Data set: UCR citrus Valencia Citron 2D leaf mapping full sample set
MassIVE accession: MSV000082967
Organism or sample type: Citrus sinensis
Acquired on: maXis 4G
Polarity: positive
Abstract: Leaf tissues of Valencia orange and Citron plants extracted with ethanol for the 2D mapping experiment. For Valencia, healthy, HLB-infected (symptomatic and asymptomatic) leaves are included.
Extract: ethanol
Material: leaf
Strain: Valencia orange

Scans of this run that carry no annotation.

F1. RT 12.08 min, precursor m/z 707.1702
strong (>30%): 707.1696
medium (5-30%): 397.2066
weak (<5%): 149.0465 297.0908 364.9325 367.9709 368.7756 447.2964 590.0668 684.5801

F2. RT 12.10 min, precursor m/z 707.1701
strong (>30%): 707.1671
medium (5-30%): 355.0709 373.1053 447.1200 641.0773
weak (<5%): 209.0305 223.0651 301.0540 431.0974 705.1392

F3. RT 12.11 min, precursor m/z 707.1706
strong (>30%): 707.1682
medium (5-30%): 195.0055 234.9423 357.0491 358.0847 383.1537 400.7112 440.7132 569.8192 641.9242

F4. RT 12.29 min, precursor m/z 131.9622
strong (>30%): 121.9668
medium (5-30%): 123.9646 131.9613
weak (<5%): 122.9674

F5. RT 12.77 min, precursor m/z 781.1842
strong (>30%): 781.1855
medium (5-30%): 223.0686 300.0621 356.0893 358.0659 359.0272 371.0945 429.0823 445.1205
weak (<5%): 301.0666

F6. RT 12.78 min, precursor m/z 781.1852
strong (>30%): 781.1910
medium (5-30%): 223.0757 297.0788 360.0303 371.0973 779.5092
weak (<5%): 150.0597 226.0520 285.0135 309.7239

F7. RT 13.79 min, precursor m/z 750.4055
strong (>30%): 709.3807 710.3851 711.3794
medium (5-30%): 331.1456 693.3507 694.3622 712.3784
weak (<5%): 637.2930 695.3643 713.3965

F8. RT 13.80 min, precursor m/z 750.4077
strong (>30%): 709.3799 710.3875 711.3829
medium (5-30%): 693.3502 694.3502 712.3865
weak (<5%): 331.1418 631.4367 695.3489 696.3524

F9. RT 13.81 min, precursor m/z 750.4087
strong (>30%): 709.3820 710.3868 711.3813
medium (5-30%): 331.1436 693.3493 694.3605 695.3497 712.3898
weak (<5%): 387.2071 471.1553

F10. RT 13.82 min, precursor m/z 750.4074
strong (>30%): 709.3824 710.3838 711.3830
medium (5-30%): 487.1870 693.3555 695.3508 712.3830
weak (<5%): 471.1552 694.3505 750.4016

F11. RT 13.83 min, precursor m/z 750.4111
strong (>30%): 709.3831 710.3852 711.3800
medium (5-30%): 693.3521 712.3835
weak (<5%): 331.1435 431.1190 631.4246 694.3597 695.3497

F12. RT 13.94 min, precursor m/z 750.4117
strong (>30%): 709.3853 711.3861
medium (5-30%): 235.1036 315.0576 693.3481 694.3518 695.3519 710.3864 712.3647
weak (<5%): 333.0559

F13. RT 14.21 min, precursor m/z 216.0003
strong (>30%): 173.9920
medium (5-30%): 87.9745 90.9715 133.9326 151.9383 175.9823 183.9924 203.9895 204.9919 215.9989

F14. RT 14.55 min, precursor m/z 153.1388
strong (>30%): 153.1400
medium (5-30%): 86.9909 135.0692

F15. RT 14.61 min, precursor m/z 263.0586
strong (>30%): 144.9825 181.0072 204.0198
medium (5-30%): 121.9653 138.9936 146.9798 183.0043 190.9963 205.0286 263.0623

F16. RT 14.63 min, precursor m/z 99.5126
strong (>30%): 88.0053 97.0100 98.0080
medium (5-30%): 78.9985 79.9979 80.9408 83.9984 89.0045 91.0092 96.9662

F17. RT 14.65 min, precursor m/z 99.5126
strong (>30%): 88.0052 97.0100 98.0077
medium (5-30%): 78.9954 83.9960 89.0010 89.9958
weak (<5%): 92.9505 94.9456 96.0394

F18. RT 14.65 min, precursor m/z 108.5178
strong (>30%): 98.0136 98.9450
medium (5-30%): 80.9335 82.9332 87.0067 96.0094

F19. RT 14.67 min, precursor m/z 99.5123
strong (>30%): 88.0042 97.0083 98.0076
medium (5-30%): 79.9959 84.0011 87.0054 88.9985 92.9504 96.0097 96.8917

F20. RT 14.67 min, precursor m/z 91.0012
strong (>30%): 78.9984 88.0037 89.0025
medium (5-30%): 91.0011

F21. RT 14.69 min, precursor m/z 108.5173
strong (>30%): 87.0048
medium (5-30%): 76.0013 77.0019 78.0021 86.0058 96.0094 97.0090 98.0145 98.9343 106.0147

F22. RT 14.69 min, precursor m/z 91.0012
strong (>30%): 88.0037 89.0034
medium (5-30%): 78.9989 82.0105 83.0174 87.0033 91.0020

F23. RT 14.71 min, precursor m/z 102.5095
strong (>30%): 79.0185 88.0232 91.0018
medium (5-30%): 75.0101 81.9956 92.0000 93.0013 97.0298 99.0066 100.0081

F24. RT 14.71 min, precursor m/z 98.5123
strong (>30%): 86.0050 87.0043 96.0085 97.0103
medium (5-30%): 78.0002 78.9982 81.9603

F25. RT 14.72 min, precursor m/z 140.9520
strong (>30%): 140.9507
medium (5-30%): 90.9496 96.9735 98.9763 110.9620 118.9475 121.0185 121.9620 128.9572 131.9574

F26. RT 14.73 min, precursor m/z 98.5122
strong (>30%): 87.0035 96.0098 97.0085
medium (5-30%): 79.0001 82.9971 86.0031 86.0221 88.0038 89.9663

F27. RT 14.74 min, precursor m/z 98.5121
strong (>30%): 87.0046 96.0100
medium (5-30%): 77.9991 79.0180 86.0073 88.0053 89.9630 90.9464 95.0105 97.0098

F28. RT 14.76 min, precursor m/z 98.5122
strong (>30%): 77.9998 87.0042 96.0098
medium (5-30%): 80.9357 82.9954 86.0047 88.0028 89.9413 90.9483 97.0111

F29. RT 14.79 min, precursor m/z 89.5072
strong (>30%): 87.0043
medium (5-30%): 77.9988 82.9971 86.0066
weak (<5%): 83.9998 88.0031

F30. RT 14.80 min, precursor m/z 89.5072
strong (>30%): 87.0040
medium (5-30%): 77.0012 77.9976 82.9965 86.0070
weak (<5%): 79.0173 88.0062

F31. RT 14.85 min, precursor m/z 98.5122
strong (>30%): 87.0044 96.0094
medium (5-30%): 76.9963 77.9960 83.9980 86.0067 88.0065 90.9457 95.0122 97.0118

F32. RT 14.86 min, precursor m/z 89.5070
strong (>30%): 87.0041
medium (5-30%): 77.9991 86.0068

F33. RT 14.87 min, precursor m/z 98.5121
strong (>30%): 87.0045 96.0093
medium (5-30%): 77.9991 86.0076 88.0261 96.0532 97.0108
weak (<5%): 86.9684 88.0034 90.9488

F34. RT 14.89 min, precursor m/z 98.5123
strong (>30%): 87.0038 96.0081
medium (5-30%): 77.9994 86.0061 89.9626 90.9488
weak (<5%): 90.0031 95.0108 96.9994

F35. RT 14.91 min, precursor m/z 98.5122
strong (>30%): 78.0000 87.0044 96.0087
medium (5-30%): 85.0256 86.0039 89.0068 96.9900
weak (<5%): 88.0051 88.9455 95.0143

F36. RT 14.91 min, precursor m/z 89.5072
strong (>30%): 87.0041
medium (5-30%): 77.9989 86.0060
weak (<5%): 82.9979 88.0064

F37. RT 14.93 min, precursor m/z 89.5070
strong (>30%): 87.0039
medium (5-30%): 77.9990 86.0065
weak (<5%): 77.0007

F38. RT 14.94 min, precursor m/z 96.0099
strong (>30%): 87.0041
medium (5-30%): 77.9989 82.9966 89.0046 96.0089
weak (<5%): 80.9988 81.9967 88.0046

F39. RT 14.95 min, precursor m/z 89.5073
strong (>30%): 87.0047
medium (5-30%): 77.9981
weak (<5%): 82.9334

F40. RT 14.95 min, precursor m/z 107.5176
strong (>30%): 77.9993 87.0048 99.9484
medium (5-30%): 81.9369 86.0073 90.9446 90.9880 96.0095 97.9555 100.9458

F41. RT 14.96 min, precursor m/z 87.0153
strong (>30%): 77.9990
medium (5-30%): 77.9390 80.0039 80.9333 81.9380 82.9977

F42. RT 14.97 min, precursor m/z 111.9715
strong (>30%): 87.0042 99.9476
medium (5-30%): 77.9991 81.9387 90.9587 96.0098 97.0088 103.9432 108.9595 109.9455

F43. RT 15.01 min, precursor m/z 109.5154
strong (>30%): 77.9985 87.0043 99.9481
medium (5-30%): 79.0017 90.9482 96.0091 97.0083
weak (<5%): 88.9982 93.0079 105.0111

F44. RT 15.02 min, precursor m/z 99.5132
strong (>30%): 87.0036
medium (5-30%): 77.9989 82.9961 86.0075 88.0010 90.9480 92.0002 92.9455 96.0118 97.0089
